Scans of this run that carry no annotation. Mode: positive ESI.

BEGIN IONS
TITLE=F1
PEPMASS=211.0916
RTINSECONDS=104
168.0661 100
196.0611 43
183.0891 34
197.0725 20
94.0620 9
198.0759 8
154.0795 8
167.0563 8
110.0640 7
182.0818 6
169.0702 6
END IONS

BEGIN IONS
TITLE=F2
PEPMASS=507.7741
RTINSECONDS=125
217.1177 100
314.1712 61
266.1270 37
363.1758 30
474.2072 28
110.0713 27
346.1514 27
345.1669 22
155.0916 20
208.1095 17
328.1802 17
191.0835 15
473.2210 14
446.2105 13
300.1438 10
315.1710 10
246.1181 10
218.1220 10
295.1521 9
181.0945 9
249.1018 9
235.1185 8
223.1216 8
70.0648 8
364.1829 8
491.2393 8
476.2600 7
209.0945 7
END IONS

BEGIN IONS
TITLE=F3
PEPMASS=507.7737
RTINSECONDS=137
217.1163 100
314.1717 50
363.1788 47
473.2297 32
474.2044 31
266.1246 28
475.2146 22
229.1528 21
300.1421 19
235.1193 17
267.1251 16
173.0993 15
312.1911 15
191.0938 15
218.1190 15
115.0845 14
215.1372 14
199.1064 14
315.1678 13
346.1468 13
251.1237 13
296.1582 12
101.0616 12
341.0399 11
445.2229 11
138.1221 11
155.1053 11
186.0722 11
END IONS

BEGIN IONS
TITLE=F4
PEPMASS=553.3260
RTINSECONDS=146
229.1529 100
230.1149 53
212.1015 24
183.1471 21
325.1890 18
343.1968 14
231.1146 13
309.1436 13
440.2463 13
308.1562 10
267.1342 9
326.1773 8
244.1260 7
195.0764 7
211.1461 7
213.1011 6
184.1060 6
154.0872 5
239.1373 5
133.0626 5
423.2287 5
125.0742 4
197.1252 4
210.1620 4
220.1432 4
245.1173 4
441.2554 4
264.1361 3
END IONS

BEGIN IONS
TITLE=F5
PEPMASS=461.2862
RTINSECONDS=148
263.1391 100
360.1887 50
169.1330 39
197.1272 19
264.1410 14
70.0650 8
361.1911 8
195.1154 6
223.1504 5
126.0585 5
229.1465 5
72.0807 4
198.1284 4
205.0982 4
120.0816 4
170.1371 3
167.1139 3
249.1075 3
217.1274 3
293.1087 3
379.1639 3
173.1328 3
294.1760 3
110.0707 3
135.0529 3
166.0773 3
149.1041 3
224.1752 2
END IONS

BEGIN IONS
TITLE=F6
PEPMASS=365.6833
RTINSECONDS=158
167.0783 100
244.1638 96
217.1303 91
130.0847 58
147.1156 27
226.1579 21
173.0405 18
128.0716 16
120.0825 15
84.0432 15
231.0664 15
196.1160 14
221.0427 13
253.0565 13
239.1192 13
122.0560 12
202.1059 12
345.9303 12
227.1229 11
251.0730 11
262.1510 11
148.1226 11
257.0952 11
156.0717 10
215.0894 10
182.1370 10
116.0751 9
228.1014 9
END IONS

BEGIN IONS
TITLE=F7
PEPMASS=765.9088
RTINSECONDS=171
229.1544 100
155.0833 16
530.2897 16
365.2208 12
230.1275 11
594.3199 11
337.2233 10
376.2174 10
531.2945 9
302.1537 9
261.1173 8
274.1498 7
183.1462 6
233.1331 5
338.2323 5
245.1294 5
371.1986 5
127.0854 4
390.1776 4
136.0750 4
284.1375 4
408.1779 4
252.1423 3
217.1255 3
241.0650 3
207.1206 3
290.1481 3
137.0678 3
END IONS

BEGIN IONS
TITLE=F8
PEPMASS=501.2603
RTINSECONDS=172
230.1118 100
229.0981 65
337.2235 51
217.1338 41
213.0862 38
155.0806 33
245.1260 30
136.0744 28
233.1300 28
184.0749 27
183.0904 24
231.1104 22
240.1667 20
261.1183 19
127.0872 18
183.1491 17
252.1302 17
133.0609 16
338.2173 15
234.1230 15
204.1361 15
489.0370 13
70.0634 13
224.1314 13
116.9420 11
476.2508 11
301.1865 10
135.0751 10
END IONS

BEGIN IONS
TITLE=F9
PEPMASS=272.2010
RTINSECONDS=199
272.2015 100
270.1830 40
184.0739 38
172.0705 25
159.0672 25
185.0875 17
186.0804 14
198.0903 11
160.0702 10
187.0991 6
200.1079 6
173.0821 6
123.1072 6
143.0872 6
211.0742 5
202.1008 5
179.0616 4
146.0530 3
188.0943 3
256.1173 3
END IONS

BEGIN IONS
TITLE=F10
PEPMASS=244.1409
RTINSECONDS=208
159.0672 100
172.0793 96
184.0729 61
158.0522 57
160.0670 39
212.1037 37
173.0824 34
186.0844 34
199.0997 28
130.0657 24
242.1519 22
176.0721 19
97.0588 18
172.8644 17
196.0713 15
174.0532 14
146.0610 14
188.0771 14
200.0632 14
162.0523 13
197.0812 12
216.0954 12
226.0842 12
154.0556 11
185.0908 11
175.0720 9
END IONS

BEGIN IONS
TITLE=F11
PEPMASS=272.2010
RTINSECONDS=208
272.2007 100
159.0673 35
270.1836 32
172.0795 20
184.0731 16
185.0827 15
160.0729 11
175.0586 8
198.0886 7
180.0612 6
186.0752 6
256.1652 4
168.0845 3
210.0941 3
173.0790 3
206.8610 3
89.0372 3
184.1381 2
143.0721 2
145.0459 2
179.0606 2
182.0853 2
156.0796 2
200.0632 2
214.0669 2
226.0746 2
120.0433 2
202.1150 2
END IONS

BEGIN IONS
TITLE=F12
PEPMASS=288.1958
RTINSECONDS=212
288.1975 100
286.1743 51
159.0658 29
270.1812 24
184.0702 22
175.0581 20
172.0735 20
162.0541 14
158.0605 13
199.0964 12
186.0854 11
198.0999 10
272.1938 8
242.1544 8
116.0407 7
163.0517 7
142.0674 7
189.0310 7
226.1223 7
130.0628 6
185.0764 6
183.0740 5
268.1641 5
143.0720 5
188.0769 5
174.0563 5
148.0657 4
160.0668 4
END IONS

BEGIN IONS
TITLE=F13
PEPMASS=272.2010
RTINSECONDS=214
272.2010 100
270.1860 35
159.0670 34
184.0759 24
185.0806 17
172.0776 14
186.0847 13
173.0768 8
175.0620 6
168.0816 4
160.0666 4
172.9450 2
158.0621 2
213.1259 2
147.0640 2
104.0499 2
145.0458 2
169.0832 2
188.0714 2
198.0935 2
174.0947 2
199.0905 2
225.0788 2
197.0631 2
207.0470 2
167.9883 2
179.0617 2
216.0016 1
END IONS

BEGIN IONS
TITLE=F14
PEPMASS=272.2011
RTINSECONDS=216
272.1993 100
270.1836 31
184.0737 20
159.0676 19
185.0833 16
172.0754 15
186.0854 6
175.0611 5
198.0905 5
160.0702 4
168.0796 3
158.0606 3
174.0816 2
173.0861 2
227.1491 2
146.0609 2
225.0655 2
214.1156 2
187.0905 2
167.0725 1
189.0749 1
225.1458 1
103.0511 1
183.1188 1
199.0905 1
258.1413 1
202.0876 1
END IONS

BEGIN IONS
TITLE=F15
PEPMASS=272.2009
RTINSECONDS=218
272.1991 100
159.0672 48
270.1859 40
184.0757 36
172.0732 21
185.0799 13
186.0917 4
175.0627 4
207.0470 3
173.0800 3
144.0419 3
160.0702 3
158.0561 3
169.0723 3
199.0921 2
168.0730 2
231.1465 2
224.0568 2
147.0718 2
198.0894 2
131.0752 2
267.0758 2
181.0717 2
187.0882 2
170.1016 2
210.0385 2
240.0563 2
219.0947 2
END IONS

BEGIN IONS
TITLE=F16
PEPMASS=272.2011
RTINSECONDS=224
272.2001 100
159.0663 42
270.1855 40
184.0722 26
185.0818 24
172.0757 17
186.0892 17
175.0586 7
173.0810 6
198.0904 4
160.0725 3
145.0523 3
158.0607 2
168.0783 2
145.1227 2
200.1114 2
224.0534 2
228.1302 2
176.0528 2
161.0756 2
197.0811 2
199.0906 2
214.1135 1
234.0309 1
146.0533 1
169.0905 1
189.0662 1
162.0523 1
END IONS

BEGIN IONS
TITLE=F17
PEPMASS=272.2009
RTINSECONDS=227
272.1996 100
270.1841 42
159.0668 40
184.0723 36
185.0832 26
172.0747 17
186.0903 11
160.0708 9
158.0568 3
175.0575 3
130.0557 3
173.0763 2
198.0898 2
162.0524 2
191.0699 2
145.0493 2
205.0891 2
169.1056 2
187.0995 2
243.9235 1
243.1576 1
144.0421 1
146.0610 1
155.0621 1
174.0902 1
244.1724 1
215.1221 1
167.0645 1
END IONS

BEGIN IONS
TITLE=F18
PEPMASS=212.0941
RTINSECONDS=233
197.0705 100
198.0717 34
179.0619 22
156.0715 9
152.0447 8
180.0552 7
130.0482 6
END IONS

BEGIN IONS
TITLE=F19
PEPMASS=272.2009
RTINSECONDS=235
272.2007 100
159.0668 38
270.1840 34
184.0761 27
185.0821 14
172.0746 12
186.0850 6
160.0689 6
173.0832 5
175.0614 3
168.0814 3
198.0898 3
130.0662 2
187.0858 2
212.1034 1
228.1203 1
200.1050 1
270.0930 1
169.0824 1
213.1071 1
132.0401 1
161.0858 1
109.0897 1
158.0627 1
170.0515 1
144.0849 1
169.8936 1
134.0103 1
END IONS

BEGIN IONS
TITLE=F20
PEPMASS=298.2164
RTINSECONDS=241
160.0701 100
172.0723 98
159.0672 83
296.1935 47
173.0797 43
145.0457 42
158.0605 38
211.1019 31
175.0583 31
186.0891 27
93.0630 26
188.0768 26
214.1225 26
183.0669 20
171.1004 18
184.0686 18
200.0899 16
237.0730 16
END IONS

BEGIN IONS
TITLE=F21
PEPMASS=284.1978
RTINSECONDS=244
175.0611 100
198.0891 96
184.0747 89
186.0530 85
146.0607 64
284.1995 61
159.0693 48
199.0944 41
183.0653 37
158.0627 28
185.0796 27
201.0793 27
130.0681 26
162.0520 26
172.0776 26
174.0552 24
160.0715 22
147.0716 22
176.0671 22
188.0673 19
240.1251 18
241.1436 18
173.0900 16
189.0722 16
202.0928 15
212.1020 15
170.0733 14
200.0719 13
END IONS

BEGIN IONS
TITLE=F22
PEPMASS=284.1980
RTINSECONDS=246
159.0669 100
198.0891 96
186.0555 72
183.0660 46
284.1992 46
184.0737 45
212.1046 45
185.0820 42
146.0634 35
200.0768 32
158.0586 29
162.0543 27
175.0649 27
154.0633 25
172.0731 24
240.1380 20
202.0875 18
226.1275 16
188.0737 15
160.0821 14
173.0805 13
199.0971 12
145.0534 11
156.0671 10
196.0751 10
168.0790 10
187.0619 10
200.2162 10
END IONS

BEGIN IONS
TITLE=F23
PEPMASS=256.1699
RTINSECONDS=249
186.0552 100
159.0652 72
256.1664 59
184.0746 48
175.0630 44
172.0748 35
146.0591 26
185.0835 23
160.0722 22
188.0744 15
147.0694 11
202.0826 10
187.0599 9
212.0442 8
69.0886 7
86.0849 7
173.0782 7
158.0632 6
174.0550 6
128.0498 6
201.0739 6
149.9846 6
162.0439 6
240.1351 5
101.0485 5
198.1035 5
212.0635 5
145.0534 5
END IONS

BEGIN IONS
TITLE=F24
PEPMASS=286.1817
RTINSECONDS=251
286.1799 100
159.0671 56
198.0906 49
186.0572 42
184.0753 37
175.0614 31
158.0604 18
185.0809 18
183.0661 16
176.0702 15
172.0742 13
188.0699 12
146.0579 12
160.0719 11
284.1952 10
162.0529 9
199.0940 9
147.0661 7
171.0662 6
174.0535 6
240.1398 6
200.0922 6
187.0535 6
268.1691 5
173.0776 5
226.1238 5
177.0699 4
202.0898 4
END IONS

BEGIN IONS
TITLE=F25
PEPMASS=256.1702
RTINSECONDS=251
256.1711 100
175.0606 83
186.0532 68
184.0763 66
159.0680 51
185.0842 40
172.0735 35
188.0678 29
146.0598 25
201.0760 15
174.0559 14
147.0666 10
162.0522 9
202.0821 8
204.0405 7
173.0858 7
133.0486 6
158.0526 6
212.1036 6
154.0635 5
136.0844 5
183.0694 5
214.0855 5
145.0535 4
226.0937 4
117.0591 4
179.2238 4
161.0557 4
END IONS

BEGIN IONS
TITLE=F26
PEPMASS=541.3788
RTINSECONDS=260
270.1853 100
272.2001 74
271.1895 20
273.2023 15
286.1762 9
185.0759 6
258.1413 5
287.1734 4
157.0925 3
274.2053 3
186.0806 3
260.1525 3
385.1196 2
200.0991 2
195.1174 2
271.3323 2
END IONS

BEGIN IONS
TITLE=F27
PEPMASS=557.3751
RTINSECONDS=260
270.1860 100
272.1994 88
286.1776 59
288.1923 37
271.1835 13
284.1942 13
287.1899 10
287.0379 7
240.1452 7
243.0679 6
298.2084 6
189.0311 5
248.0219 5
159.0639 5
229.1711 5
283.0904 5
354.2905 4
188.0955 4
308.1375 4
274.2014 4
313.1593 4
295.2512 3
265.8793 3
273.2028 3
289.1971 3
286.7029 2
END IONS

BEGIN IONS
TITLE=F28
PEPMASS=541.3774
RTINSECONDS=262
270.1852 100
272.1992 81
271.1860 22
273.2062 13
286.1786 4
194.1305 2
END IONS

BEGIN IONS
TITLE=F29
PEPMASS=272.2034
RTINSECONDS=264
272.2022 100
270.1865 36
159.0684 30
184.0757 24
172.0761 20
185.0815 12
160.0710 6
186.0893 5
173.0803 4
198.0905 3
168.0803 3
158.0594 1
199.0946 1
130.0642 1
175.0635 1
END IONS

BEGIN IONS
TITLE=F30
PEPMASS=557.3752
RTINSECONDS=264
270.1843 100
288.1940 76
272.1996 69
286.1799 30
273.2078 19
289.1953 12
271.1858 10
287.1754 7
284.1963 7
215.0473 6
185.0807 5
350.8319 4
289.9959 3
299.2148 3
350.2948 3
389.1960 3
162.0523 3
269.1074 3
285.2180 2
END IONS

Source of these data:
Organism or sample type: Pseudomonas aeruginosa
Acquired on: microTOF LC
Study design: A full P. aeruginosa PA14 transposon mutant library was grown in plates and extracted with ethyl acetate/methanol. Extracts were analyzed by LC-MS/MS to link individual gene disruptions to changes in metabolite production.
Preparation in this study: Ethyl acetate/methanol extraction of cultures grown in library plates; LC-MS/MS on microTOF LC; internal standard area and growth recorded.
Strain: PA14
Extract: ethyl acetate/methanol
Genotype: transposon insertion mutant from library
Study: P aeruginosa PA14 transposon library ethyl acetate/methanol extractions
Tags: proteomics
Accession: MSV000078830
